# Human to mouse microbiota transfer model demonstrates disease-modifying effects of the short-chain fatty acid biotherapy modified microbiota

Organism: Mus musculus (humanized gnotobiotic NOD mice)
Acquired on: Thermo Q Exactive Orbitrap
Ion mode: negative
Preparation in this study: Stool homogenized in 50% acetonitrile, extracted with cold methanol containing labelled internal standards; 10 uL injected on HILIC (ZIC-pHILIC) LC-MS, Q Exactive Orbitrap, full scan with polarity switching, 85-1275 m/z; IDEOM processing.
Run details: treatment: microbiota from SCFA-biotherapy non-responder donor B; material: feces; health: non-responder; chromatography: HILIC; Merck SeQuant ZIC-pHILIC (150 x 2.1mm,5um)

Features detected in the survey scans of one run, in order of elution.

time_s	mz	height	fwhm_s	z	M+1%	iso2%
1004	139.503	3.2e5	11	-	-	-
1005	276.853	4.1e5	38	-	-	-
1005	133.031	3.4e5	6	-	-	-
1005	320.844	3.2e5	30	-	-	-
1005	154.915	1.4e6	45	-	-	-
1005	247.130	1.2e6	26	1	11	-
1005	182.931	1.2e6	71	-	-	-
1006	198.905	3.1e6	45	-	-	-
1006	389.158	8.0e5	13	-	-	-
1006	227.020	3.9e5	15	-	-	-
1007	203.103	3.2e5	18	-	-	-
1008	193.035	2.1e6	28	1	8	4
1008	156.939	6.4e5	47	-	-	-
1008	204.913	3.9e5	73	-	-	-
1008	238.887	2.8e5	63	-	-	-
1009	273.061	1.7e6	16	1	12	-
1009	118.958	1.5e6	70	-	-	-
1009	255.075	1.2e6	13	-	-	-
1009	260.905	1.0e6	41	-	-	-
1009	222.885	3.2e5	46	-	-	-
1010	713.473	6.6e5	72	-	-	-
1010	489.302	5.9e5	171	-	-	-
1010	345.214	3.9e5	19	-	-	-
1010	739.497	3.3e5	72	-	-	-
1011	298.861	5.3e5	40	-	-	-
1011	254.861	4.9e5	44	-	-	-
1012	172.917	1.6e6	86	-	-	-
1012	318.094	1.5e6	18	-	-	-
1012	216.916	8.6e5	51	-	-	-
1012	432.137	5.4e5	18	-	-	-
1012	97.984	3.1e5	58	-	-	-
1012	715.471	2.8e5	73	1	42	-
1012	158.543	2.8e5	17	-	-	-
1013	245.125	3.1e6	14	1	9	-
1013	279.017	6.6e5	21	-	-	-
1013	488.308	5.0e5	157	-	-	-
1013	200.903	4.6e5	43	-	-	-
1013	230.126	4.0e5	18	-	-	-
1013	356.050	3.2e5	17	-	-	-
1014	145.014	3.8e5	17	-	-	-
1014	452.332	3.7e5	65	-	-	-
1015	283.081	5.3e5	15	-	-	-
1015	714.476	2.9e5	117	-	-	-
1016	487.305	1.6e6	176	-	-	-
1016	677.496	4.3e5	71	1	51	-
1016	189.051	6.3e5	16	-	-	-
1016	513.328	5.8e5	102	-	-	-
1017	451.328	1.1e6	89	-	-	-
1017	241.002	1.1e6	15	-	-	-
1017	253.038	4.6e5	16	-	-	-
1017	446.189	3.4e5	22	-	-	-
1018	89.024	3.7e5	20	-	-	-
1018	345.027	3.0e5	11	-	-	-
1019	217.035	4.0e5	22	-	-	-
1019	544.188	3.7e5	22	-	-	-
1019	275.088	3.6e5	15	-	-	-
1020	289.152	8.0e5	14	-	-	-
1020	287.052	3.8e5	17	-	-	-
1021	317.116	1.6e6	4	-	-	-
1021	119.002	3.1e5	39	-	-	-
1022	307.072	1.6e6	16	-	-	-
1022	394.183	3.8e5	26	-	-	-
1023	393.058	3.1e6	17	-	-	-
1023	493.013	7.5e5	15	-	-	-
1023	223.046	6.7e5	13	-	-	-
1024	317.107	1.9e6	14	-	-	-
1024	665.214	1.4e6	41	1	29	-
1024	263.114	7.8e5	19	-	-	-
1024	695.235	4.4e5	12	-	-	-
1024	418.182	3.6e5	19	-	-	-
1025	711.210	1.1e6	12	1	33	20
1025	233.114	4.0e5	13	-	-	-
1025	351.038	3.1e5	30	-	-	-
1025	343.089	3.0e5	13	-	-	-
1026	455.058	1.3e6	15	1	17	-
1026	394.061	6.0e5	15	-	-	-
1026	395.057	4.5e5	17	-	-	-
1026	277.140	4.1e5	26	-	-	-
1026	187.054	2.7e5	13	-	-	-
1026	353.123	5.0e5	11	-	-	-
1026	953.450	4.2e5	11	-	-	-
1026	439.084	4.0e5	18	-	-	-
1026	477.039	3.9e5	17	-	-	-
1026	749.165	3.8e5	12	-	-	-
1026	991.407	3.7e5	9	1	68	-
1026	158.069	3.3e5	13	-	-	-
1026	617.181	3.3e5	11	-	-	-
1026	411.060	2.8e5	16	-	-	-
1027	377.086	1.6e6	18	1	21	-
1027	657.281	8.8e5	12	1	41	-
1027	225.007	2.9e5	20	-	-	-
1028	450.209	2.1e6	19	-	-	-
1028	299.136	1.1e6	20	-	-	-
1028	579.226	8.2e5	10	-	-	-
1028	130.033	5.3e5	12	-	-	-
1028	131.082	3.7e5	15	-	-	-
1029	243.062	1.8e6	14	-	-	-
1029	299.029	1.1e6	12	-	-	-
1029	317.096	9.6e5	16	1	19	-
1029	345.152	7.2e5	15	-	-	-
